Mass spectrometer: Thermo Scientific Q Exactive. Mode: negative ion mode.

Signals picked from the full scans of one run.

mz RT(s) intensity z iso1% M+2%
101.061 632 5.7e5 1 7 -
116.023 632 3.1e5 - - -
179.038 633 8.5e5 - - -
116.033 633 7.2e5 1 6 -
189.040 634 4.2e5 - - -
259.130 634 3.1e5 - - -
116.112 635 9.1e5 1 6 -
111.009 635 3.5e5 - - -
357.109 635 2.3e5 1 23 -
106.041 635 5.1e5 - - -
114.936 635 5.0e5 - - -
116.119 636 3.0e5 - - -
124.984 637 2.0e5 - - -
116.032 637 1.0e6 - - -
181.009 638 4.2e5 - - -
172.958 638 2.8e5 - - -
176.984 638 2.0e5 - - -
179.038 638 9.3e5 - - -
116.031 639 1.2e6 - - -
116.111 639 9.3e5 - - -
116.112 640 1.2e6 - - -
129.056 641 5.3e5 1 7 -
116.032 641 1.3e6 - - -
114.936 641 5.2e5 - - -
119.017 642 1.2e6 - - -
116.120 642 4.5e5 1 6 -
116.023 642 4.3e5 - - -
117.069 642 3.5e5 - - -
156.064 642 3.9e5 - - -
198.075 643 1.2e6 - - -
212.060 643 3.0e5 - - -
134.895 643 4.6e5 - - -
292.034 643 2.6e5 - - -
119.017 644 1.2e6 - - -
76.970 644 2.8e5 - - -
118.076 645 3.7e5 - - -
201.077 645 2.4e5 - - -
141.071 645 1.8e5 - - -
116.032 646 1.2e6 - - -
116.024 646 4.6e5 - - -
87.045 647 1.2e6 1 6 -
96.977 647 1.8e5 - - -
116.119 647 4.4e5 - - -
116.111 648 1.1e6 - - -
116.121 648 3.9e5 - - -
119.017 649 1.2e6 - - -
132.038 649 7.5e5 1 4 -
126.905 649 5.9e5 - - -
115.077 649 5.2e5 - - -
173.009 650 9.0e5 1 8 -
202.072 650 2.0e5 - - -
273.053 651 3.1e5 - - -
106.041 652 3.9e5 - - -
116.112 653 9.6e5 - - -
103.004 653 1.5e6 - - -
116.113 653 3.1e5 - - -
179.038 654 8.9e5 - - -
116.025 654 1.9e5 - - -
253.086 654 1.9e5 - - -
116.032 656 8.4e5 - - -
189.077 656 2.7e5 - - -
363.098 656 1.9e5 - - -
140.963 656 1.8e5 - - -
116.111 657 7.2e5 - - -
116.120 657 2.6e5 - - -
173.045 657 4.4e5 - - -
185.158 657 2.5e5 - - -
175.047 658 2.0e5 - - -
126.905 658 5.5e5 - - -
184.994 658 3.0e5 - - -
116.111 659 6.4e5 - - -
185.156 659 3.2e5 - - -
117.038 659 2.6e5 - - -
141.070 659 1.9e5 - - -
116.032 660 5.9e5 - - -
140.964 660 1.8e5 - - -
117.038 661 2.8e5 - - -
116.972 661 2.0e5 - - -
247.948 661 1.9e5 - - -
115.077 661 4.7e5 - - -
244.976 661 1.8e5 - - -
116.112 662 5.2e5 - - -
117.038 663 3.3e5 - - -
302.155 663 1.3e6 - - -
116.112 664 4.6e5 - - -
116.031 664 4.3e5 - - -
185.174 664 1.9e5 - - -
131.091 665 5.8e5 - - -
184.981 665 2.0e5 - - -
115.076 665 4.5e5 - - -
184.994 666 5.4e5 - - -
117.038 666 4.2e5 - - -
140.963 666 1.9e5 - - -
179.038 667 8.4e5 - - -
147.030 667 6.8e5 - - -
160.025 667 3.0e5 - - -
126.905 667 4.3e5 - - -
91.031 667 4.2e5 - - -
128.072 668 3.4e5 - - -
116.972 668 2.0e5 - - -
184.978 670 2.7e5 - - -
248.199 670 2.2e5 - - -
126.905 670 4.2e5 - - -
223.056 670 1.8e5 - - -
117.038 670 5.5e5 - - -
91.031 670 4.7e5 - - -
128.072 671 3.5e5 - - -
191.020 671 2.8e5 - - -
126.905 671 4.5e5 - - -
131.044 672 3.6e5 - - -
244.972 672 3.4e5 - - -
381.135 673 2.1e5 - - -
103.004 673 7.6e5 - - -
285.002 673 5.9e5 - - -
245.223 673 3.5e5 - - -
215.033 673 3.2e5 - - -
148.044 673 2.7e5 - - -
247.950 673 2.4e5 - - -
187.061 673 2.1e5 - - -
197.055 673 2.0e5 - - -
437.154 673 8.4e5 1 9 -
273.053 673 4.4e5 - - -
87.045 673 3.1e5 - - -
116.973 673 2.5e5 - - -
459.136 673 2.5e5 - - -
143.024 674 1.0e6 - - -
366.150 674 4.2e5 - - -
249.069 674 2.2e5 - - -
184.978 674 3.2e5 - - -
75.009 674 7.4e5 - - -
87.009 674 5.6e5 - - -
185.159 674 4.7e5 - - -
389.121 675 4.6e5 1 11 -
205.051 675 3.1e5 - - -
106.041 675 2.5e5 - - -
202.072 675 2.3e5 - - -
245.220 675 4.8e5 - - -
126.905 675 4.1e5 - - -
252.074 675 3.9e5 - - -
117.929 675 2.7e5 - - -
207.081 675 1.9e5 - - -
103.004 675 7.3e5 - - -
91.031 675 6.2e5 - - -
253.067 675 2.1e5 - - -
221.159 675 2.0e5 - - -
73.020 676 3.6e5 - - -
158.939 676 2.7e5 - - -
92.007 676 2.4e5 - - -
220.950 676 2.1e5 - - -
92.063 676 2.0e5 - - -
184.996 676 1.0e6 - - -
222.047 676 5.7e5 - - -
165.040 676 5.7e5 - - -
244.975 676 5.0e5 - - -
231.082 676 4.1e5 - - -
453.163 676 3.0e5 - - -
247.946 676 2.7e5 - - -
184.981 676 3.5e5 - - -
244.952 676 1.9e5 - - -
116.973 676 1.9e5 - - -
187.080 677 1.3e6 - - -
185.157 677 1.0e6 - - -
91.031 677 6.8e5 - - -
377.147 677 4.8e5 - - -
248.197 677 2.9e5 - - -
92.062 677 2.6e5 - - -
116.111 677 2.2e5 - - -
141.070 677 2.0e5 - - -
75.009 677 7.7e5 - - -
103.004 677 7.7e5 - - -
186.081 677 1.9e5 - - -
565.229 677 1.3e6 - - -
89.043 677 1.3e6 - - -
154.062 678 1.6e6 - - -
179.056 678 1.4e6 1 9 -
117.038 678 7.8e5 - - -
73.020 678 3.6e5 - - -
267.079 678 9.9e5 - - -
239.077 678 7.9e5 - - -
220.946 678 2.1e5 - - -
221.156 678 1.9e5 - - -
166.062 678 7.2e5 - - -
145.030 678 3.0e5 - - -
119.017 679 8.7e5 - - -
117.038 679 8.0e5 - - -
103.004 679 7.0e5 - - -
129.056 679 5.4e5 - - -
393.142 679 3.4e5 - - -
207.058 679 3.3e5 - - -
373.164 679 2.9e5 - - -
363.099 679 2.0e5 - - -
370.157 680 1.6e6 - - -
378.141 680 1.1e6 - - -
250.076 680 5.5e5 - - -
242.052 680 4.4e5 - - -
431.181 680 4.1e5 - - -
365.139 680 2.9e5 - - -
203.056 680 3.1e5 - - -
211.073 680 2.6e5 - - -
189.077 680 2.5e5 - - -
